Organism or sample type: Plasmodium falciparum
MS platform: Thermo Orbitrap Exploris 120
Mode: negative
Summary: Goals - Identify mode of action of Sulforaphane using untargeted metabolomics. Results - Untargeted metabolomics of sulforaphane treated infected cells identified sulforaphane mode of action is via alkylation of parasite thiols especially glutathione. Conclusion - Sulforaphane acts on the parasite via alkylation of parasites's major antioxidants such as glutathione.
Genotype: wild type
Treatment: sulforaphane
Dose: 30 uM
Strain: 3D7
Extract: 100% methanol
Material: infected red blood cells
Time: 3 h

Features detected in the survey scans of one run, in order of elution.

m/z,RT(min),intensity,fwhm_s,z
704.862,11.93,9.3e4,9,-
625.360,11.93,9.2e4,5,-
393.918,11.93,9.1e4,10,-
592.374,11.93,7.6e4,6,-
224.166,11.93,6.8e4,29,-
479.887,11.94,7.3e5,10,1
585.851,11.94,4.1e5,9,-
519.879,11.94,3.6e5,10,-
446.901,11.94,2.3e5,7,-
272.883,11.94,1.2e5,16,-
770.834,11.94,1.1e5,8,-
283.256,11.94,8.0e4,12,-
344.026,11.94,7.8e4,13,-
744.797,11.94,7.4e4,7,-
317.058,11.96,5.5e5,11,1
407.391,11.96,4.2e5,9,-
691.816,11.96,3.0e5,9,-
172.958,11.96,2.6e5,22,-
625.844,11.96,2.1e5,9,-
605.847,11.96,1.5e5,5,-
552.865,11.96,1.2e5,6,-
307.085,11.96,1.2e5,16,-
158.025,11.96,1.1e5,13,-
658.829,11.96,1.0e5,6,-
237.091,11.96,1.0e5,13,-
387.395,11.97,3.9e5,9,-
566.338,11.97,1.9e5,6,-
176.817,11.97,1.1e5,16,-
638.833,11.97,1.1e5,7,-
354.409,11.97,1.1e5,9,-
139.985,11.97,7.9e4,13,-
174.088,11.97,6.9e4,13,-
440.377,11.99,3.5e5,9,-
195.906,11.99,2.4e5,6,-
493.359,11.99,2.2e5,7,-
903.744,11.99,1.8e5,7,-
546.342,11.99,1.8e5,8,-
652.306,11.99,1.8e5,7,-
705.288,11.99,1.7e5,9,-
142.917,11.99,1.7e5,18,-
